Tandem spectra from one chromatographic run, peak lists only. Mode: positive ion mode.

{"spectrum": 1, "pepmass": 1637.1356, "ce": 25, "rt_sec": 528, "mz": [86.0974,146.9824,184.0742,198.0899,478.3315,550.3315,645.4883,646.4919,647.4966,671.5040,769.4810,770.4843,771.4891,806.5732,828.5541,829.5580,830.5624,854.5706], "relInt": [0.43,0.25,1.00,0.28,0.16,0.43,0.52,0.48,0.23,0.10,0.31,0.29,0.16,0.10,0.48,0.48,0.30,0.11]}

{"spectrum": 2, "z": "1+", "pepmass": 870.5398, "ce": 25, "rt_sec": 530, "mz": [86.0987,162.9564,649.5197,687.4780,811.4709,870.5438], "relInt": [0.24,0.46,0.05,0.17,1.00,0.45]}

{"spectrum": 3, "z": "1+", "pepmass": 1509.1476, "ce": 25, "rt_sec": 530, "mz": [184.0741,703.5779,806.5730], "relInt": [1.00,0.05,0.09]}

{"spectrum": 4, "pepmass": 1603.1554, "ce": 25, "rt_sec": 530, "mz": [86.0974,184.0741,770.5728,832.5885], "relInt": [0.05,1.00,0.09,0.09]}

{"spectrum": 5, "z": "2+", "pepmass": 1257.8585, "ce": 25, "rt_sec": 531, "mz": [86.0974,146.9824,184.0740,623.5068,645.4883,646.4919,649.5219,671.5040,672.5076,769.4807,770.4859,795.4968,796.5023,828.5544,829.5581,854.5707,855.5753], "relInt": [0.24,0.23,0.11,0.04,0.45,0.07,0.07,0.89,0.17,0.33,0.06,0.60,0.13,0.52,0.11,1.00,0.21]}

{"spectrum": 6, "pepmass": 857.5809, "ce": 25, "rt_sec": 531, "mz": [86.0974,87.1006,146.9824,147.9862,148.9869,184.0741,651.5289,652.5320,671.5053,672.5074,673.5106,674.5140,797.5045,798.5060,857.5806], "relInt": [0.23,0.05,0.43,0.05,0.06,0.22,0.07,0.10,0.06,0.29,0.59,1.00,0.21,0.57,0.50]}

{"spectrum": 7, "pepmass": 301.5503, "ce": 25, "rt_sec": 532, "mz": [110.9302,129.1043,182.9438,188.9951], "relInt": [1.00,0.68,0.69,0.73]}

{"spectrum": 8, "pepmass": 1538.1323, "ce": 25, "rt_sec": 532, "mz": [86.0974,184.0741,185.0774,832.5887], "relInt": [0.04,1.00,0.09,0.05]}

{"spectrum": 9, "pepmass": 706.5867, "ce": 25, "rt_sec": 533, "mz": [86.0974,184.0742,185.0775], "relInt": [0.04,1.00,0.04]}

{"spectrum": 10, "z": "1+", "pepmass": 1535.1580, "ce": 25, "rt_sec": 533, "mz": [184.0741,832.5887], "relInt": [1.00,0.07]}

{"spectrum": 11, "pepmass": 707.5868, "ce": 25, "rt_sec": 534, "mz": [184.0742,185.0776], "relInt": [1.00,0.16]}

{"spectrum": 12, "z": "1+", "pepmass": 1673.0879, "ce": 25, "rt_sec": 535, "mz": [341.3062,651.5370,652.5403], "relInt": [0.05,1.00,0.13]}

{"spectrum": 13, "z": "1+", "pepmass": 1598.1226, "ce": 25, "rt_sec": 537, "mz": [184.0742,651.5381,806.5726], "relInt": [1.00,0.05,0.18]}

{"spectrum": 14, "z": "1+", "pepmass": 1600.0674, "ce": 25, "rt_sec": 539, "mz": [184.0742,623.5061,624.5097,651.5381], "relInt": [0.16,1.00,0.16,0.06]}

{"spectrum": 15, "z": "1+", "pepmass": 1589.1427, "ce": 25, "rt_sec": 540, "mz": [86.0974,184.0741,782.5726,806.5721], "relInt": [0.05,1.00,0.09,0.10]}

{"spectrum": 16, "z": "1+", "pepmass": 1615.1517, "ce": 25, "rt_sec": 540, "mz": [86.0974,184.0740,782.5726,832.5886], "relInt": [0.05,1.00,0.09,0.09]}

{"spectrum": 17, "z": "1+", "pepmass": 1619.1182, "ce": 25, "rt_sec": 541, "mz": [184.0741,732.5571,782.5724], "relInt": [1.00,0.05,0.13]}

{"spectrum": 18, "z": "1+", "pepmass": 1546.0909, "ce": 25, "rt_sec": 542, "mz": [184.0740,782.5719], "relInt": [1.00,0.22]}

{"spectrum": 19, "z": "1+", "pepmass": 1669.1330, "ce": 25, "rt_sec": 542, "mz": [184.0740,782.5721], "relInt": [1.00,0.17]}

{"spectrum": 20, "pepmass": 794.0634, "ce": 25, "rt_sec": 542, "mz": [86.0972,170.0581,184.0742,185.0781,526.3276,621.4882,624.5104], "relInt": [0.07,0.05,1.00,0.11,0.05,0.05,0.19]}

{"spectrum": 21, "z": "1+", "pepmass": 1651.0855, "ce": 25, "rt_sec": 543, "mz": [623.5061], "relInt": [1.00]}

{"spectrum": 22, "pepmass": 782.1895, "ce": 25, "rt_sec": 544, "mz": [86.0971,184.0743], "relInt": [0.04,1.00]}

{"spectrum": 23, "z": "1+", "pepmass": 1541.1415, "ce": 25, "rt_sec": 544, "mz": [184.0741,758.5727,782.5724], "relInt": [1.00,0.08,0.08]}

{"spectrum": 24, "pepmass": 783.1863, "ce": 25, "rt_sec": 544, "mz": [86.0974,184.0741], "relInt": [0.06,1.00]}

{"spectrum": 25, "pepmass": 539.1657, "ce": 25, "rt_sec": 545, "mz": [91.0582,149.0461,167.0560,168.0571,169.0529,283.0496,299.0630,300.0634,301.0608,302.0611,346.9760,347.9756,361.0287,362.0283,416.0397,417.0375,418.0367,506.1088], "relInt": [0.09,0.12,0.37,0.15,0.14,0.11,0.58,0.87,1.00,0.84,0.10,0.14,0.12,0.19,0.13,0.20,0.58,0.29]}

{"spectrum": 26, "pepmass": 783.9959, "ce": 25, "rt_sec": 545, "mz": [86.0974,184.0742,185.0776], "relInt": [0.05,1.00,0.13]}

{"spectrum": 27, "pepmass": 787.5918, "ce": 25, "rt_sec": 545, "mz": [86.0973,120.9667,164.0091,184.0742,185.0777,186.0786,187.0820,188.0831,624.5081,646.4918,744.4690], "relInt": [0.08,0.06,0.10,1.00,0.55,0.69,0.23,0.07,0.06,0.33,0.11]}

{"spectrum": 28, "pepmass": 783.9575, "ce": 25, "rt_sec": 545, "mz": [86.0974,184.0742,185.0776], "relInt": [0.06,1.00,0.13]}

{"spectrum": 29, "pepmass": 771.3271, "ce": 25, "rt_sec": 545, "mz": [86.0974,184.0742], "relInt": [0.05,1.00]}

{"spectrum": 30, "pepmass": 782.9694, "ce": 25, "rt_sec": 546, "mz": [86.0974,184.0741], "relInt": [0.05,1.00]}

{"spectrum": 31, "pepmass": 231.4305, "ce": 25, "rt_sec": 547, "mz": [76.1019,83.0865,111.0813,139.0777,143.0710,144.8926,152.8248,175.0979,189.1131,213.1132], "relInt": [0.35,1.00,0.86,0.30,0.53,0.39,0.34,0.97,0.45,0.47]}

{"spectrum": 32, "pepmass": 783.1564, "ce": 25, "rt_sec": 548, "mz": [86.0974,184.0741], "relInt": [0.05,1.00]}

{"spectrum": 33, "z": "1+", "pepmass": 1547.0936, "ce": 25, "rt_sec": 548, "mz": [184.0740,782.5720,783.5757], "relInt": [1.00,0.22,0.04]}

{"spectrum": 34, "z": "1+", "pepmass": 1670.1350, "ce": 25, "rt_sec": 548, "mz": [184.0742,782.5729], "relInt": [1.00,0.18]}

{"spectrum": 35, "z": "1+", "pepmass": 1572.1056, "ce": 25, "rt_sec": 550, "mz": [184.0742,782.5729,808.5887], "relInt": [1.00,0.14,0.11]}

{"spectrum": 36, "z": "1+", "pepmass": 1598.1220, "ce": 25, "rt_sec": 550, "mz": [184.0742,808.5886], "relInt": [1.00,0.26]}

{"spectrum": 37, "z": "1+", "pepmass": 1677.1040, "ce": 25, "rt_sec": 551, "mz": [184.0743,649.5220], "relInt": [0.05,1.00]}

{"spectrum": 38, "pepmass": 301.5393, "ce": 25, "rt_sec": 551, "mz": [102.0289,110.9325,150.9946], "relInt": [0.82,0.88,1.00]}

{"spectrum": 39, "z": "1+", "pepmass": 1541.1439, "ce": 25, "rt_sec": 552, "mz": [86.0974,184.0740,758.5725,782.5723], "relInt": [0.04,1.00,0.08,0.08]}

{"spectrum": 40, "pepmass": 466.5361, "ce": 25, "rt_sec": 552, "mz": [116.6292,466.5367], "relInt": [0.01,1.00]}

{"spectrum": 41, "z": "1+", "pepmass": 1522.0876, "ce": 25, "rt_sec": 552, "mz": [184.0742,185.0775,186.0785,758.5727,760.5793], "relInt": [1.00,0.11,0.07,0.15,0.04]}

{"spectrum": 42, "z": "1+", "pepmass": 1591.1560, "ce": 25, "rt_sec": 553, "mz": [86.0974,184.0740,758.5726,782.5721,808.5880,832.5880], "relInt": [0.04,1.00,0.05,0.06,0.05,0.05]}

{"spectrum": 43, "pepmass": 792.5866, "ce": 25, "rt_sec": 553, "mz": [81.0709,93.0709,95.0864,184.0741,185.0777,649.5226,650.5267,651.5287], "relInt": [0.04,0.04,0.05,0.23,0.04,0.08,0.13,1.00]}

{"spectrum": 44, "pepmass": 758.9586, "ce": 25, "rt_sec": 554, "mz": [86.0974,184.0742], "relInt": [0.04,1.00]}

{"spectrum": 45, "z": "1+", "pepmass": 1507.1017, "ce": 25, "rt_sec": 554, "mz": [184.0742,758.5730], "relInt": [1.00,0.25]}

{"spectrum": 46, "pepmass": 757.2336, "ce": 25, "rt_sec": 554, "mz": [86.0976,184.0742], "relInt": [0.05,1.00]}

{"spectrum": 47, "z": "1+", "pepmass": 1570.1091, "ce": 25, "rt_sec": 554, "mz": [184.0742,185.0775,758.5731], "relInt": [1.00,0.05,0.19]}

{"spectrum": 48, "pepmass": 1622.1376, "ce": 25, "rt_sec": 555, "mz": [184.0741,758.5729], "relInt": [1.00,0.20]}

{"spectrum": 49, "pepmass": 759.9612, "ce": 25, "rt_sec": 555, "mz": [86.0974,184.0742,185.0776], "relInt": [0.05,1.00,0.14]}

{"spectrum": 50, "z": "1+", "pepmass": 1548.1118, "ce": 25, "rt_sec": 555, "mz": [184.0742,758.5730], "relInt": [1.00,0.24]}

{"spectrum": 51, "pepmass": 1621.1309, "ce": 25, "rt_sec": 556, "mz": [184.0742,758.5726], "relInt": [1.00,0.21]}

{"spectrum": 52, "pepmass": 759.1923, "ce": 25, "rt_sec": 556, "mz": [86.0974,184.0741], "relInt": [0.05,1.00]}

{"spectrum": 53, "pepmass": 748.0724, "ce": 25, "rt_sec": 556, "mz": [110.9377,184.0748,194.1765,447.1140,518.9729,578.5207], "relInt": [0.21,1.00,0.22,0.20,0.22,0.23]}

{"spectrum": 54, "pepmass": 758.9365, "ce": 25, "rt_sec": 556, "mz": [86.0974,184.0742], "relInt": [0.04,1.00]}

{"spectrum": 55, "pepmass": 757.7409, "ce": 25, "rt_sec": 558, "mz": [184.0747,226.9394,226.9662,227.9419,292.9362,496.9831,591.5288], "relInt": [1.00,0.74,0.63,0.43,0.34,0.46,0.42]}

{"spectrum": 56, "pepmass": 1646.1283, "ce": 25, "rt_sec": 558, "mz": [184.0742,758.5733], "relInt": [1.00,0.18]}

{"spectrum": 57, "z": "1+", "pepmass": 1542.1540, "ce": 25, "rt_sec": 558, "mz": [86.0973,184.0738,758.5718,784.5873], "relInt": [0.05,1.00,0.08,0.08]}

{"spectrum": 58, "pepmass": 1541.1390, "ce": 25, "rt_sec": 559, "mz": [86.0974,184.0740,758.5726,782.5706], "relInt": [0.06,1.00,0.10,0.11]}

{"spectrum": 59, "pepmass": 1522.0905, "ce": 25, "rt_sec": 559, "mz": [86.0974,184.0741,185.0775,186.0786,758.5729,759.5760,760.5793,761.5817], "relInt": [0.04,1.00,0.16,0.11,0.11,0.04,0.06,0.06]}

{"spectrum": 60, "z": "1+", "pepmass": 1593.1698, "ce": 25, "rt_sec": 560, "mz": [86.0974,184.0740,784.5884,808.5871], "relInt": [0.05,1.00,0.05,0.06]}

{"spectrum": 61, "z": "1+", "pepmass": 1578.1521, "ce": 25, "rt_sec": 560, "mz": [86.0974,184.0740,758.5727,820.5883], "relInt": [0.05,1.00,0.09,0.10]}

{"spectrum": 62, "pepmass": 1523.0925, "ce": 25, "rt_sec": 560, "mz": [86.0974,184.0742,758.5726,781.5579,782.5695], "relInt": [0.04,1.00,0.13,0.04,0.10]}

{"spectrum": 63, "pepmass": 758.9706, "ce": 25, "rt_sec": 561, "mz": [86.0974,184.0742], "relInt": [0.04,1.00]}

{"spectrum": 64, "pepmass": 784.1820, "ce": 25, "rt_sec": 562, "mz": [86.0971,184.0742,185.0770], "relInt": [0.04,1.00,0.10]}

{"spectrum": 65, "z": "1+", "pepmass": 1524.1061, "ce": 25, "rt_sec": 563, "mz": [184.0742,784.5892], "relInt": [1.00,0.23]}

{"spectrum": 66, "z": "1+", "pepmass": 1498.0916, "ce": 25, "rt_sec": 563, "mz": [184.0742,758.5728], "relInt": [1.00,0.27]}

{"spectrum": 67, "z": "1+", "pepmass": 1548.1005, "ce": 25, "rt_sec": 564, "mz": [86.0974,146.9824,184.0742,623.5045,624.5078,747.4970,748.5004,806.5709,807.5743,808.5867], "relInt": [0.05,0.07,1.00,0.07,0.07,0.05,0.05,0.13,0.16,0.15]}

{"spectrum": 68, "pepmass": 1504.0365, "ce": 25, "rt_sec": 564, "mz": [120.9669,164.0090,184.0742,185.0777,313.2747,599.5062,600.5095,621.4883,622.4916,623.5048,719.4654,720.4691,762.5066,763.5105,764.5144], "relInt": [0.24,0.63,0.26,0.05,0.15,0.41,0.12,0.81,0.77,0.49,0.34,0.33,0.96,1.00,0.12]}

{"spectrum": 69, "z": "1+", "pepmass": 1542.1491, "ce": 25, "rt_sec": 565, "mz": [184.0741,758.5729,784.5886], "relInt": [1.00,0.11,0.10]}

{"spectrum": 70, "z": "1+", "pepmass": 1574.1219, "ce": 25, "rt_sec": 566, "mz": [184.0742,808.5883,834.6069], "relInt": [1.00,0.17,0.04]}

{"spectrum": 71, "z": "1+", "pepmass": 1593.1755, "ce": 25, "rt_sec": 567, "mz": [86.0974,184.0742,784.5885,808.5884], "relInt": [0.04,1.00,0.07,0.07]}

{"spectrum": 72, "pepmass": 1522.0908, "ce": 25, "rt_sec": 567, "mz": [86.0974,146.9824,184.0742,597.4881,598.4911,625.5225,626.5253,721.4818,722.4860,780.5554,781.5583,782.5720], "relInt": [0.06,0.08,1.00,0.08,0.06,0.05,0.05,0.06,0.06,0.12,0.14,0.24]}

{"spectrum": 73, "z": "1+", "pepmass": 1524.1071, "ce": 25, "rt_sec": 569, "mz": [184.0741,758.5726], "relInt": [1.00,0.26]}

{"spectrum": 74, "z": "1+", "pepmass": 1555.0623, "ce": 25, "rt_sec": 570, "mz": [120.9669,164.0091,184.0742,185.0776,186.0786,339.2908,625.5221,626.5252,647.5040,648.5073,745.4810,746.4749,758.5737,786.5960,788.5224,789.5267], "relInt": [0.10,0.26,1.00,0.11,0.05,0.09,0.24,0.04,0.57,0.11,0.23,0.04,0.04,0.05,0.67,0.14]}

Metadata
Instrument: Thermo Q Exactive Plus Orbitrap
Sample: run type: pooled QC; method: positive mode, reversed phase C18; chromatography: Reversed phase; ACQUITY UPLC CSH C18 (100 x 2.1mm,1.7um); material: Liver
Study: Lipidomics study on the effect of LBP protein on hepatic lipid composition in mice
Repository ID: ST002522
